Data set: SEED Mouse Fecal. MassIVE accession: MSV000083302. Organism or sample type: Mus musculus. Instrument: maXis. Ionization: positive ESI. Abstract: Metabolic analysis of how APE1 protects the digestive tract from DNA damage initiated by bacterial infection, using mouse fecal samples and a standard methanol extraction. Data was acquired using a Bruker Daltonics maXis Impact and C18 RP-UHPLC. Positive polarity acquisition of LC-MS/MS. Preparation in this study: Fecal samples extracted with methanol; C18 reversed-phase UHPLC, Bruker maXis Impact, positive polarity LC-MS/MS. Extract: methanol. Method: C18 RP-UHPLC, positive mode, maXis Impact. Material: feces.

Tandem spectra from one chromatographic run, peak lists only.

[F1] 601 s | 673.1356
       m/e          I
=====================
  117.0929       0.05
  123.0440       0.05
  137.0597       0.04
  181.0872       0.04
  195.1032       0.03
  197.0811       0.04
  329.1621       0.04
  671.4466       0.18
  671.5634       0.04
  673.1309       1.00

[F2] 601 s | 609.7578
       m/e          I
=====================
  123.0425       0.05
  181.0869       0.04
  193.0843       0.04
  195.1024       0.03
  237.1119       0.03
  251.1301       0.03
  255.1246       0.03
  389.2592       0.03
  447.2992       0.03
  609.7558       1.00

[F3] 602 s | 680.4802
       m/e          I
=====================
  123.0444       1.00
  197.0822       0.57
  351.2292       0.46
  389.2571       0.57
  410.2642       0.50
  447.3030       0.56
  468.3040       0.52
  549.3184       0.58
  567.3315       0.44
  605.3851       0.51

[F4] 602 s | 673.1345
       m/e          I
=====================
  117.0930       0.03
  123.0434       0.04
  181.0866       0.02
  195.1028       0.03
  209.0825       0.02
  255.1242       0.02
  329.1650       0.05
  671.4432       0.06
  671.5636       0.02
  673.1318       1.00

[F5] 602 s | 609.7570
       m/e          I
=====================
  123.0434       0.05
  137.0599       0.03
  181.0873       0.03
  197.0815       0.04
  255.1225       0.03
  307.1556       0.02
  329.1658       0.02
  447.3055       0.02
  505.3454       0.02
  609.7567       1.00

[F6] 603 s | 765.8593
       m/e          I
=====================
   99.0837       0.02
  117.0941       0.02
  123.0438       0.02
  181.0875       0.01
  197.0813       0.01
  233.1750       0.01
  255.1242       0.01
  389.2502       0.01
  447.3004       0.01
  765.8574       1.00

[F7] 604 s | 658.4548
       m/e          I
=====================
  123.0435       0.07
  137.0594       0.04
  181.0851       0.03
  195.1016       0.03
  197.0801       0.03
  223.0977       0.03
  237.1117       0.03
  329.1621       0.06
  655.5746       0.03
  658.4511       1.00

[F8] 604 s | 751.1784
       m/e          I
=====================
   99.0812       0.01
  117.0911       0.02
  123.0427       0.02
  175.1350       0.02
  211.0970       0.01
  255.1250       0.01
  329.1594       0.02
  389.2451       0.01
  447.2927       0.01
  751.1758       1.00

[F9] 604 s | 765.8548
       m/e          I
=====================
  117.0914       0.02
  123.0433       0.02
  137.0581       0.02
  157.1232       0.01
  195.1007       0.01
  255.1219       0.02
  505.3371       0.02
  563.3781       0.01
  737.5079       0.01
  765.8519       1.00

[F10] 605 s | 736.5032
       m/e          I
=====================
  117.0923       0.02
  123.0437       0.03
  137.0588       0.02
  181.0863       0.02
  195.1014       0.02
  197.0801       0.02
  237.1143       0.02
  255.1230       0.03
  329.1627       0.02
  736.5006       1.00

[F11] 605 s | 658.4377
       m/e          I
=====================
  123.0405       0.05
  137.0554       0.03
  181.0818       0.03
  195.0981       0.02
  197.0757       0.03
  255.1179       0.03
  313.1543       0.02
  329.1543       0.04
  655.5578       0.03
  658.4358       1.00

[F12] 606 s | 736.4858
       m/e          I
=====================
  117.0896       0.02
  123.0393       0.01
  157.1198       0.01
  175.1315       0.02
  195.0964       0.01
  197.0765       0.01
  237.1069       0.01
  255.1180       0.01
  447.2893       0.02
  736.4848       1.00

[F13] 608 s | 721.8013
       m/e          I
=====================
  117.0865       0.02
  123.0382       0.02
  157.1178       0.01
  197.0736       0.02
  329.1496       0.02
  718.9448       0.04
  719.1963       0.04
  719.4443       0.04
  719.6968       0.03
  721.7975       1.00

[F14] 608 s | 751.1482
       m/e          I
=====================
  115.0728       0.02
  117.0878       0.03
  123.0378       0.04
  197.0737       0.02
  209.0732       0.02
  255.1153       0.02
  329.1463       0.02
  389.2380       0.02
  447.2776       0.02
  751.1478       1.00

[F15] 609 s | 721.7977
       m/e          I
=====================
  117.0881       0.02
  123.0381       0.02
  197.0721       0.02
  329.1480       0.02
  389.2367       0.01
  447.2786       0.02
  718.9464       0.02
  719.1976       0.02
  719.4471       0.02
  721.7966       1.00

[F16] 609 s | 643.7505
       m/e          I
=====================
  123.0377       0.06
  181.0774       0.04
  195.0940       0.02
  197.0737       0.02
  209.0720       0.03
  211.0888       0.02
  255.1140       0.03
  329.1479       0.05
  341.1471       0.03
  643.7489       1.00

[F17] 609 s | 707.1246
       m/e          I
=====================
  117.0873       0.02
  123.0371       0.02
  137.0530       0.02
  175.1275       0.02
  197.0728       0.03
  255.1118       0.02
  329.1473       0.03
  505.3163       0.01
  703.6964       0.02
  707.1214       1.00

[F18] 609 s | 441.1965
       m/e          I
=====================
  123.0380       1.00
  137.0531       0.38
  181.0782       0.41
  195.0928       0.33
  197.0723       0.28
  221.1082       0.30
  223.0872       0.32
  237.1017       0.50
  251.1195       0.48
  255.1135       0.40

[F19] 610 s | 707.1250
       m/e          I
=====================
  115.0706       0.01
  117.0875       0.02
  123.0391       0.03
  175.1271       0.02
  197.0739       0.01
  255.1133       0.01
  329.1477       0.01
  389.2426       0.01
  703.4556       0.02
  707.1216       1.00

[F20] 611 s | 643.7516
       m/e          I
=====================
  123.0377       0.08
  137.0527       0.03
  181.0787       0.04
  183.0572       0.03
  197.0736       0.04
  209.0721       0.04
  237.1013       0.03
  255.1122       0.03
  329.1500       0.05
  643.7498       1.00

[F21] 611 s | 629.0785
       m/e          I
=====================
  117.0875       0.02
  123.0387       0.04
  181.0771       0.03
  197.0714       0.03
  329.1481       0.05
  389.2408       0.02
  447.2790       0.03
  627.3945       0.06
  627.5135       0.06
  629.0754       1.00

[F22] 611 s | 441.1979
       m/e          I
=====================
  123.0379       1.00
  181.0797       0.50
  183.0582       0.32
  193.0786       0.33
  197.0715       0.49
  209.0733       0.28
  223.0879       0.28
  235.1252       0.32
  237.1017       0.28
  255.1113       0.51

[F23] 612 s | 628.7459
       m/e          I
=====================
  123.0393       0.05
  181.0804       0.03
  195.0935       0.02
  197.0747       0.02
  255.1150       0.03
  329.1498       0.03
  389.2431       0.02
  447.2843       0.03
  505.3238       0.02
  628.7459       1.00

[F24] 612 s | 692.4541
       m/e          I
=====================
  117.0877       0.02
  137.0538       0.02
  175.1294       0.02
  181.0806       0.01
  197.0753       0.02
  255.1165       0.01
  329.1505       0.01
  447.2852       0.02
  563.3651       0.01
  692.4515       1.00

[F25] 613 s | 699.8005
       m/e          I
=====================
  123.0387       0.70
  137.0542       0.71
  181.0789       0.41
  197.0761       0.42
  389.2432       0.43
  497.3120       0.41
  671.3699       0.46
  696.9386       0.58
  697.1893       1.00
  697.4363       0.66

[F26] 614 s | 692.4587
       m/e          I
=====================
  117.0893       0.02
  123.0401       0.02
  137.0558       0.01
  181.0812       0.01
  197.0744       0.01
  255.1168       0.01
  329.1533       0.02
  447.2892       0.01
  679.4458       0.01
  692.4579       1.00

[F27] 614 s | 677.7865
       m/e          I
=====================
  117.0895       0.03
  123.0404       0.04
  329.1565       0.03
  563.3685       0.03
  674.9315       0.13
  675.1816       0.14
  675.4298       0.16
  675.6841       0.07
  675.9334       0.03
  677.7824       1.00

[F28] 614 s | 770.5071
       m/e          I
=====================
  115.0748       0.01
  117.0896       0.02
  123.0406       0.02
  137.0549       0.02
  175.1317       0.01
  181.0806       0.01
  195.0989       0.01
  197.0782       0.01
  766.9859       0.01
  770.5062       1.00

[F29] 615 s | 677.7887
       m/e          I
=====================
  123.0395       0.03
  329.1540       0.02
  389.2486       0.02
  447.2888       0.03
  505.3307       0.02
  674.9368       0.05
  675.1849       0.08
  675.4350       0.06
  675.6841       0.03
  677.7862       1.00

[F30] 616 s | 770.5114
       m/e          I
=====================
  115.0755       0.01
  123.0409       0.02
  133.0845       0.01
  137.0567       0.01
  197.0768       0.02
  209.0784       0.02
  237.1082       0.01
  447.2841       0.01
  505.3284       0.01
  770.5096       1.00

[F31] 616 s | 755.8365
       m/e          I
=====================
  117.0896       0.01
  123.0411       0.02
  137.0560       0.01
  181.0832       0.01
  197.0776       0.01
  209.0763       0.01
  223.0950       0.01
  255.1176       0.01
  397.1798       0.01
  755.8345       1.00

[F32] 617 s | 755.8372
       m/e          I
=====================
   99.0797       0.01
  117.0915       0.01
  123.0403       0.02
  137.0583       0.01
  175.1309       0.01
  193.0829       0.01
  447.2861       0.01
  483.2990       0.01
  505.3300       0.01
  755.8363       1.00

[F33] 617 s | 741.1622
       m/e          I
=====================
  117.0904       0.02
  123.0405       0.02
  137.0566       0.02
  175.1294       0.01
  181.0820       0.02
  195.0976       0.02
  237.1085       0.02
  385.1798       0.01
  739.4876       0.02
  741.1609       1.00

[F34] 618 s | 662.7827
       m/e          I
=====================
  123.0400       0.06
  137.0556       0.04
  175.1315       0.03
  181.0822       0.04
  197.0774       0.04
  209.0781       0.03
  255.1172       0.04
  271.1140       0.03
  329.1532       0.07
  662.7775       1.00

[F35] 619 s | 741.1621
       m/e          I
=====================
  117.0900       0.02
  123.0408       0.02
  175.1312       0.01
  181.0831       0.01
  197.0790       0.01
  209.0769       0.01
  389.2456       0.01
  737.4967       0.01
  739.4851       0.02
  741.1616       1.00

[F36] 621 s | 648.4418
       m/e          I
=====================
  123.0419       0.03
  137.0578       0.03
  181.0838       0.04
  197.0778       0.03
  255.1201       0.04
  329.1566       0.05
  341.1579       0.02
  447.2934       0.03
  645.5375       0.03
  648.4374       1.00

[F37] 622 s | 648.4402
       m/e          I
=====================
  117.0902       0.02
  123.0413       0.05
  181.0822       0.02
  197.0768       0.03
  255.1205       0.02
  329.1551       0.03
  389.2527       0.02
  438.2871       0.02
  447.2946       0.02
  648.4389       1.00

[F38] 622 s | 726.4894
       m/e          I
=====================
  117.0909       0.01
  123.0411       0.01
  175.1323       0.01
  197.0769       0.01
  447.2902       0.01
  679.4590       0.01
  722.9729       0.02
  723.2266       0.01
  723.4737       0.01
  726.4878       1.00

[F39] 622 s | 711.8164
       m/e          I
=====================
  117.0908       0.02
  123.0413       0.03
  137.0569       0.02
  175.1331       0.02
  197.0782       0.02
  237.1097       0.02
  255.1194       0.02
  329.1552       0.02
  447.2930       0.02
  711.8130       1.00

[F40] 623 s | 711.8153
       m/e          I
=====================
  117.0913       0.02
  123.0419       0.02
  137.0582       0.01
  209.0796       0.02
  329.1570       0.01
  389.2525       0.01
  409.2658       0.01
  447.2919       0.01
  505.3322       0.01
  711.8140       1.00

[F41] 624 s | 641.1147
       m/e          I
=====================
  117.0912       0.47
  123.0407       0.46
  380.2470       0.57
  389.2492       0.81
  409.2661       1.00
  438.2854       0.69
  447.2924       0.79
  467.3109       0.76
  496.3297       0.70
  525.3490       0.48

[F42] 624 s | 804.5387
       m/e          I
=====================
   99.0801       0.01
  117.0911       0.01
  123.0419       0.02
  137.0570       0.01
  181.0833       0.02
  197.0770       0.02
  237.1085       0.01
  255.1206       0.01
  443.2253       0.01
  804.5386       1.00

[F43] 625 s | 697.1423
       m/e          I
=====================
  117.0905       0.02
  123.0412       0.04
  137.0584       0.02
  181.0845       0.02
  197.0774       0.02
  209.0762       0.02
  237.1093       0.02
  255.1206       0.02
  389.2533       0.02
  697.1396       1.00

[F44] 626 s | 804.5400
       m/e          I
=====================
  117.0918       0.01
  123.0409       0.02
  175.1320       0.01
  181.0847       0.02
  195.0999       0.01
  197.0802       0.01
  447.2915       0.01
  563.3767       0.01
  737.4988       0.01
  804.5400       1.00

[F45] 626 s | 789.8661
       m/e          I
=====================
  117.0907       0.01
  123.0418       0.02
  137.0574       0.01
  175.1336       0.01
  181.0851       0.01
  195.1009       0.01
  255.1192       0.01
  447.2831       0.01
  787.3941       0.01
  789.8645       1.00

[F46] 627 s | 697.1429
       m/e          I
=====================
  117.0907       0.01
  123.0416       0.02
  197.0780       0.01
  409.2681       0.01
  424.2742       0.01
  438.2912       0.01
  447.2942       0.01
  505.3350       0.01
  511.3342       0.01
  697.1411       1.00

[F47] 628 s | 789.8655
       m/e          I
=====================
   99.0816       0.01
  117.0911       0.01
  123.0424       0.02
  195.1023       0.01
  197.0790       0.01
  255.1211       0.01
  534.3401       0.01
  679.4516       0.01
  737.4999       0.01
  789.8652       1.00

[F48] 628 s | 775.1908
       m/e          I
=====================
  117.0915       0.01
  123.0418       0.02
  137.0586       0.01
  197.0783       0.01
  209.0782       0.01
  237.1085       0.01
  255.1205       0.01
  329.1580       0.01
  403.1944       0.01
  775.1896       1.00

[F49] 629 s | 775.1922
       m/e          I
=====================
  117.0909       0.01
  123.0423       0.01
  195.1019       0.01
  197.0793       0.01
  329.1598       0.01
  425.2643       0.01
  447.2962       0.01
  483.3019       0.01
  737.5052       0.01
  775.1916       1.00

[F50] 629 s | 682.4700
       m/e          I
=====================
  123.0434       0.05
  137.0591       0.03
  193.0843       0.03
  197.0786       0.03
  255.1221       0.03
  678.9492       0.05
  679.1982       0.04
  679.4575       0.05
  680.9594       0.05
  682.4673       1.00

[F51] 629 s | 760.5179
       m/e          I
=====================
  133.0882       0.01
  157.1225       0.01
  175.1347       0.01
  181.0844       0.01
  197.0798       0.02
  211.0947       0.01
  255.1224       0.01
  329.1592       0.01
  758.9952       0.02
  760.5162       1.00

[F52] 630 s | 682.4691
       m/e          I
=====================
  123.0426       0.04
  137.0576       0.02
  197.0788       0.02
  209.0801       0.02
  447.2974       0.02
  678.9507       0.05
  679.2010       0.02
  679.4579       0.04
  680.9631       0.02
  682.4683       1.00

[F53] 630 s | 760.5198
       m/e          I
=====================
  117.0924       0.01
  123.0418       0.02
  137.0582       0.01
  175.1341       0.01
  181.0860       0.01
  209.0797       0.01
  255.1228       0.01
  490.3161       0.01
  758.9940       0.01
  760.5182       1.00

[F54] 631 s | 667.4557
       m/e          I
=====================
  123.0430       0.05
  137.0585       0.03
  181.0853       0.04
  197.0810       0.04
  209.0817       0.04
  237.1123       0.03
  255.1226       0.04
  329.1594       0.04
  389.2550       0.03
  667.4556       1.00

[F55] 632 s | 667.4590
       m/e          I
=====================
  123.0419       0.05
  137.0589       0.03
  181.0852       0.03
  193.0865       0.03
  209.0821       0.03
  255.1229       0.03
  438.2908       0.03
  447.2950       0.03
  467.3139       0.03
  667.4580       1.00

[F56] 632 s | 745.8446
       m/e          I
=====================
  115.0767       0.01
  117.0932       0.01
  123.0428       0.02
  137.0582       0.01
  175.1354       0.01
  209.0824       0.01
  255.1229       0.01
  439.2827       0.01
  743.6223       0.01
  745.8444       1.00

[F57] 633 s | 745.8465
       m/e          I
=====================
  123.0427       0.02
  137.0591       0.01
  181.0868       0.01
  195.1009       0.01
  197.0807       0.02
  387.2016       0.01
  468.3051       0.01
  621.4267       0.01
  743.6164       0.01
  745.8452       1.00

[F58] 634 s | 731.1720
       m/e          I
=====================
  123.0426       0.02
  175.1343       0.01
  181.0854       0.02
  197.0803       0.02
  505.3391       0.01
  728.5032       0.01
  728.7445       0.03
  728.9979       0.03
  729.2445       0.03
  731.1702       1.00

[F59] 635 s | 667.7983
       m/e          I
=====================
  117.0922       0.01
  123.0437       0.02
  380.2523       0.01
  389.2582       0.02
  409.2730       0.01
  438.2940       0.01
  447.2997       0.02
  467.3162       0.02
  505.3416       0.02
  667.7974       1.00

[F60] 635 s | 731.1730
       m/e          I
=====================
  117.0923       0.01
  123.0421       0.01
  197.0815       0.01
  209.0814       0.01
  255.1219       0.01
  728.4987       0.01
  728.7477       0.02
  728.9993       0.02
  729.2519       0.02
  731.1717       1.00

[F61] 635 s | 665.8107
       m/e          I
=====================
  123.0437       0.87
  380.2516       0.80
  389.2565       0.92
  409.2728       0.70
  438.2942       0.90
  447.3005       1.00
  467.3142       0.71
  505.3406       0.70
  563.3856       0.79
  621.4302       0.92

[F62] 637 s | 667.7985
       m/e          I
=====================
  123.0429       0.01
  237.1155       0.01
  389.2567       0.02
  409.2721       0.02
  438.2945       0.01
  447.2965       0.01
  505.3422       0.01
  563.3845       0.01
  621.4293       0.02
  667.7978       1.00

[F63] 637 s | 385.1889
       m/e          I
=====================
  121.0644       0.22
  123.0434       0.60
  165.0567       0.24
  181.0849       0.41
  183.0663       0.51
  195.1038       0.18
  197.0804       0.23
  223.0958       0.17
  237.1121       0.30
  255.1240       1.00

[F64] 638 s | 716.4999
       m/e          I
=====================
  117.0925       0.02
  123.0433       0.02
  137.0590       0.01
  181.0864       0.01
  209.0823       0.01
  255.1245       0.01
  329.1620       0.02
  667.7962       0.01
  714.9786       0.05
  716.4971       1.00

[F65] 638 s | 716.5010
       m/e          I
=====================
  117.0931       0.02
  123.0436       0.03
  137.0601       0.01
  193.0870       0.01
  209.0814       0.01
  255.1259       0.01
  329.1639       0.02
  453.3000       0.01
  714.9791       0.03
  716.4999       1.00

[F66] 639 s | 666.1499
       m/e          I
=====================
  123.0435       1.00
  181.0866       0.65
  197.0821       0.58
  329.1614       0.67
  389.2586       0.80
  438.3013       0.64
  447.3018       0.83
  505.3456       0.90
  563.3868       0.58
  621.4301       0.71

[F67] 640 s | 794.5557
       m/e          I
=====================
   99.0829       0.01
  117.0944       0.01
  123.0455       0.02
  133.0889       0.01
  137.0607       0.01
  181.0882       0.01
  197.0833       0.01
  209.0863       0.01
  255.1274       0.01
  794.5557       1.00

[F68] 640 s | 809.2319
       m/e          I
=====================
  117.0944       0.02
  123.0442       0.01
  175.1362       0.01
  197.0851       0.02
  271.1228       0.01
  389.2554       0.01
  447.3061       0.01
  563.3817       0.01
  679.4739       0.01
  809.2312       1.00

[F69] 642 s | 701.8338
       m/e          I
=====================
  123.0452       0.04
  137.0611       0.03
  181.0883       0.02
  195.1049       0.02
  209.0845       0.02
  211.1019       0.02
  255.1295       0.03
  329.1681       0.04
  699.6162       0.03
  701.8320       1.00

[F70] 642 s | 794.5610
       m/e          I
=====================
   99.0840       0.01
  123.0456       0.01
  137.0604       0.01
  175.1385       0.01
  195.1057       0.01
  255.1263       0.01
  454.2963       0.01
  483.3153       0.01
  737.5273       0.01
  794.5590       1.00

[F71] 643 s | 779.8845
       m/e          I
=====================
   99.0841       0.01
  123.0457       0.01
  137.0601       0.01
  175.1379       0.01
  197.0862       0.01
  237.1175       0.01
  505.3512       0.01
  776.2944       0.01
  776.5462       0.01
  779.8826       1.00

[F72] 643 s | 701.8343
       m/e          I
=====================
  123.0457       0.02
  137.0619       0.02
  181.0887       0.01
  197.0871       0.01
  255.1276       0.02
  329.1693       0.01
  431.2940       0.01
  489.3322       0.01
  699.6138       0.01
  701.8335       1.00

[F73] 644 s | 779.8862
       m/e          I
=====================
  117.0936       0.01
  123.0460       0.01
  137.0620       0.01
  175.1400       0.01
  197.0861       0.01
  255.1301       0.01
  403.2084       0.01
  447.3062       0.01
  776.5507       0.01
  779.8856       1.00

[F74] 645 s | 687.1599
       m/e          I
=====================
  123.0459       0.03
  181.0903       0.02
  237.1176       0.02
  255.1288       0.02
  329.1683       0.03
  438.3026       0.02
  679.4847       0.02
  685.4589       0.03
  685.5944       0.02
  687.1583       1.00

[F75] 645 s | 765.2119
       m/e          I
=====================
  117.0947       0.01
  123.0466       0.01
  137.0618       0.01
  181.0909       0.01
  255.1286       0.01
  403.2095       0.01
  762.5233       0.02
  762.7772       0.02
  763.0243       0.02
  765.2101       1.00

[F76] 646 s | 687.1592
       m/e          I
=====================
  123.0452       0.02
  329.1669       0.02
  389.2626       0.02
  438.3015       0.02
  447.3094       0.02
  467.3220       0.01
  496.3464       0.01
  679.4844       0.02
  685.4659       0.02
  687.1581       1.00

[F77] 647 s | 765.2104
       m/e          I
=====================
  117.0947       0.01
  123.0457       0.01
  329.1678       0.01
  447.3127       0.01
  468.3159       0.01
  497.3376       0.01
  505.3464       0.01
  762.7768       0.01
  763.0287       0.01
  765.2096       1.00

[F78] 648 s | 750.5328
       m/e          I
=====================
  123.0458       0.01
  175.1385       0.01
  197.0851       0.01
  255.1277       0.01
  329.1681       0.01
  417.2779       0.01
  446.2976       0.01
  447.3052       0.01
  702.1710       0.01
  750.5330       1.00

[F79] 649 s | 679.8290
       m/e          I
=====================
  117.0950       0.44
  380.2587       0.53
  389.2631       0.59
  409.2798       1.00
  438.3010       0.85
  447.3062       0.73
  467.3230       0.76
  496.3445       0.76
  505.3519       0.44
  525.3711       0.49

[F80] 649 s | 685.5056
       m/e          I
=====================
  123.0452       0.75
  380.2576       0.67
  409.2814       0.73
  438.3012       0.71
  447.3087       0.82
  467.3245       0.75
  621.4381       0.63
  679.4811       0.82
  682.2188       0.92
  682.4694       1.00

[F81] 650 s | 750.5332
       m/e          I
=====================
  123.0455       0.01
  137.0622       0.01
  255.1307       0.01
  389.2652       0.01
  446.2988       0.01
  475.3198       0.01
  504.3421       0.01
  505.3452       0.01
  737.5237       0.01
  750.5329       1.00

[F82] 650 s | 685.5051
       m/e          I
=====================
  123.0452       1.00
  389.2636       0.80
  409.2816       0.77
  438.3012       0.80
  447.3078       0.87
  467.3235       0.81
  505.3507       0.73
  679.4861       0.84
  682.2222       0.98
  682.4702       0.83

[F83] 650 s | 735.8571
       m/e          I
=====================
  123.0459       0.02
  181.0888       0.01
  197.0843       0.01
  237.1170       0.01
  329.1716       0.01
  482.3309       0.01
  686.8207       0.01
  687.1582       0.02
  687.4866       0.02
  735.8562       1.00

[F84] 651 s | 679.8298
       m/e          I
=====================
  123.0455       0.47
  351.2351       0.50
  380.2565       0.63
  389.2674       0.59
  409.2797       0.86
  438.3012       0.84
  447.3073       0.50
  467.3205       1.00
  496.3447       0.67
  525.3694       0.49

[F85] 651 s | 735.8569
       m/e          I
=====================
  117.0938       0.01
  123.0450       0.01
  197.0838       0.01
  329.1674       0.01
  424.2828       0.01
  467.3241       0.01
  511.3503       0.01
  687.1562       0.02
  687.4901       0.01
  735.8556       1.00

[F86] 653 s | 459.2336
       m/e          I
=====================
  123.0449       1.00
  137.0608       0.41
  181.0879       0.32
  183.0671       0.31
  193.0910       0.21
  195.1035       0.23
  197.0854       0.33
  209.0831       0.18
  255.1303       0.41
  269.1439       0.19

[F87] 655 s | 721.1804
       m/e          I
=====================
  123.0453       0.03
  197.0854       0.02
  255.1287       0.02
  329.1666       0.02
  718.4936       0.03
  718.7411       0.06
  718.9943       0.06
  719.2448       0.03
  719.4932       0.02
  721.1789       1.00

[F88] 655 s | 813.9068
       m/e          I
=====================
  123.0447       0.02
  175.1385       0.01
  193.0894       0.01
  195.1067       0.01
  197.0839       0.01
  237.1183       0.01
  409.2804       0.01
  467.3206       0.01
  621.4340       0.01
  813.9074       1.00

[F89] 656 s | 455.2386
       m/e          I
=====================
  121.0658       0.36
  123.0452       1.00
  137.0616       0.55
  181.0893       0.57
  193.0901       0.44
  195.1052       0.34
  209.0837       0.85
  235.1371       0.33
  237.1175       0.36
  255.1277       0.34

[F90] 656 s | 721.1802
       m/e          I
=====================
  123.0445       0.01
  197.0839       0.01
  255.1276       0.01
  447.3032       0.01
  718.4930       0.03
  718.7440       0.03
  718.9933       0.02
  719.2441       0.02
  719.4954       0.01
  721.1793       1.00

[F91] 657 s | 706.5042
       m/e          I
=====================
  123.0447       0.03
  137.0612       0.03
  197.0843       0.03
  209.0839       0.02
  255.1297       0.02
  329.1671       0.03
  385.1949       0.02
  438.3001       0.02
  467.3242       0.02
  706.5031       1.00

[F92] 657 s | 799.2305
       m/e          I
=====================
  115.0792       0.01
  123.0451       0.01
  137.0603       0.01
  197.0855       0.01
  237.1184       0.01
  255.1277       0.01
  432.2797       0.01
  461.3036       0.01
  563.3886       0.01
  799.2299       1.00

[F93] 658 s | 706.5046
       m/e          I
=====================
  123.0457       0.03
  181.0886       0.02
  197.0845       0.02
  329.1667       0.02
  409.2784       0.02
  438.3005       0.02
  467.3202       0.01
  467.8251       0.02
  496.3433       0.02
  706.5030       1.00

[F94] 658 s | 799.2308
       m/e          I
=====================
  123.0456       0.01
  137.0618       0.01
  181.0918       0.01
  197.0843       0.01
  209.0839       0.01
  211.1006       0.01
  255.1286       0.01
  548.3725       0.01
  797.4421       0.01
  799.2307       1.00

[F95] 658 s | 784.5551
       m/e          I
=====================
  123.0456       0.02
  137.0612       0.01
  181.0887       0.01
  197.0847       0.01
  223.1020       0.01
  237.1163       0.01
  255.1269       0.01
  329.1674       0.01
  403.2111       0.01
  784.5543       1.00

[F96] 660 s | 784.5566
       m/e          I
=====================
  117.0962       0.01
  123.0448       0.01
  197.0829       0.01
  237.1172       0.01
  389.2612       0.01
  409.2770       0.01
  410.2666       0.01
  439.2885       0.01
  467.3234       0.01
  784.5552       1.00

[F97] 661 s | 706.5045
       m/e          I
=====================
  123.0455       0.01
  389.2645       0.01
  409.2788       0.01
  438.3010       0.01
  447.3055       0.01
  467.3210       0.01
  496.3438       0.01
  621.4374       0.01
  679.4784       0.02
  706.5040       1.00

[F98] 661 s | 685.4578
       m/e          I
=====================
  123.0448       0.02
  137.0612       0.01
  193.0916       0.01
  197.0842       0.01
  209.0849       0.01
  253.1137       0.01
  255.1261       0.01
  329.1663       0.01
  683.6194       0.02
  685.4573       1.00

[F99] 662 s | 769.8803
       m/e          I
=====================
  123.0450       0.01
  197.0846       0.01
  438.3014       0.01
  447.3054       0.01
  467.3208       0.01
  721.1786       0.01
  766.2762       0.01
  766.5275       0.01
  766.7795       0.01
  769.8791       1.00

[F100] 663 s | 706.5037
       m/e          I
=====================
  380.2573       0.01
  389.2644       0.01
  409.2779       0.02
  438.2991       0.02
  447.3075       0.01
  467.3223       0.02
  496.3447       0.01
  563.3948       0.01
  679.4825       0.01
  706.5032       1.00

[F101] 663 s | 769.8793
       m/e          I
=====================
  123.0450       0.01
  181.0885       0.01
  197.0847       0.01
  438.2991       0.01
  446.2914       0.01
  475.3179       0.01
  496.3463       0.01
  505.3504       0.01
  766.2664       0.01
  769.8792       1.00

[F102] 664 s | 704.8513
       m/e          I
=====================
  329.1664       0.77
  380.2588       0.66
  389.2625       0.62
  409.2793       1.00
  438.3000       0.81
  447.3046       0.69
  496.3434       0.77
  525.3655       0.62
  621.4370       0.76
  679.4849       0.92

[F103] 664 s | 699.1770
       m/e          I
=====================
  380.2564       0.77
  409.2794       0.87
  438.3026       0.96
  447.3044       0.59
  467.3219       1.00
  496.3430       0.89
  695.9881       0.61
  696.4804       0.69
  696.7303       0.57
  696.9794       0.67

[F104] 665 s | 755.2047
       m/e          I
=====================
  117.0949       0.01
  123.0451       0.02
  137.0614       0.01
  209.0844       0.01
  409.2775       0.01
  706.1697       0.02
  706.5049       0.03
  706.8373       0.02
  707.1758       0.01
  755.2036       1.00

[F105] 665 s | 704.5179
       m/e          I
=====================
  123.0459       0.64
  197.0845       0.64
  329.1693       0.78
  389.2621       0.71
  409.2788       0.66
  438.3004       0.83
  447.3088       1.00
  467.3254       0.95
  679.4814       0.77
  700.9905       0.59

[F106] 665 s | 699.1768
       m/e          I
=====================
  123.0460       0.51
  380.2582       0.53
  389.2637       0.43
  409.2776       1.00
  438.3025       0.80
  447.3081       0.48
  467.3228       0.94
  496.3446       0.57
  696.4826       0.50
  696.7278       0.43

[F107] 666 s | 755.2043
       m/e          I
=====================
  123.0451       0.01
  181.0893       0.01
  395.2674       0.01
  453.3077       0.01
  467.3260       0.01
  482.3282       0.01
  706.1702       0.01
  706.5060       0.02
  706.8337       0.01
  755.2044       1.00

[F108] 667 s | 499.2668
       m/e          I
=====================
  123.0456       1.00
  137.0616       0.39
  181.0894       0.53
  195.1045       0.33
  197.0856       0.41
  209.0850       0.43
  223.1013       0.37
  237.1169       0.61
  253.1115       0.31
  255.1286       0.67

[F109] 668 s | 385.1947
       m/e          I
=====================
  121.0657       0.33
  123.0455       0.73
  137.0608       0.25
  181.0897       0.38
  183.0682       0.64
  195.1058       0.23
  197.0842       0.32
  237.1190       0.18
  253.1139       0.23
  255.1278       1.00

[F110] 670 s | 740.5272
       m/e          I
=====================
  123.0449       0.02
  137.0608       0.01
  181.0885       0.02
  197.0850       0.01
  209.0867       0.01
  211.1007       0.01
  329.1680       0.01
  402.2725       0.01
  737.5226       0.01
  740.5269       1.00

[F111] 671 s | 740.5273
       m/e          I
=====================
  123.0451       0.01
  137.0608       0.01
  197.0842       0.01
  209.0857       0.01
  237.1162       0.01
  255.1257       0.01
  329.1643       0.01
  431.2895       0.01
  489.3343       0.01
  740.5270       1.00

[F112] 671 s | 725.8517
       m/e          I
=====================
  123.0451       0.02
  209.0825       0.01
  409.2787       0.01
  467.3212       0.02
  685.4520       0.04
  686.4565       0.02
  722.2469       0.04
  722.4981       0.03
  722.7443       0.02
  725.8509       1.00

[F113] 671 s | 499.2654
       m/e          I
=====================
  123.0456       1.00
  137.0613       0.44
  177.0934       0.34
  179.0732       0.32
  181.0901       0.53
  193.0882       0.30
  195.1052       0.38
  197.0834       0.47
  237.1157       0.42
  255.1282       0.43

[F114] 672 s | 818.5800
       m/e          I
=====================
  123.0445       0.01
  137.0621       0.01
  181.0885       0.01
  197.0846       0.01
  209.0856       0.01
  211.0994       0.01
  255.1299       0.01
  403.2073       0.01
  438.2992       0.01
  818.5785       1.00

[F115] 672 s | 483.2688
       m/e          I
=====================
  123.0457       1.00
  137.0617       0.37
  181.0880       0.81
  193.0892       0.42
  195.1034       0.42
  209.0841       0.52
  237.1181       0.66
  267.1277       0.32
  277.1519       0.34
  483.2682       0.41

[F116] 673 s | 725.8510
       m/e          I
=====================
  438.3017       0.02
  447.3063       0.01
  467.3250       0.02
  525.3669       0.01
  685.4575       0.03
  686.4586       0.02
  722.2490       0.02
  722.4999       0.02
  722.7484       0.02
  725.8511       1.00

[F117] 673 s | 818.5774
       m/e          I
=====================
  123.0449       0.01
  197.0844       0.01
  209.0855       0.01
  211.1013       0.01
  255.1293       0.01
  329.1680       0.01
  403.2045       0.01
  403.2601       0.01
  577.3906       0.01
  818.5777       1.00

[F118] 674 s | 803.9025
       m/e          I
=====================
  123.0460       0.01
  181.0898       0.01
  195.1044       0.01
  197.0848       0.01
  209.0856       0.01
  255.1269       0.01
  329.1659       0.01
  387.2104       0.01
  443.2448       0.01
  803.9025       1.00
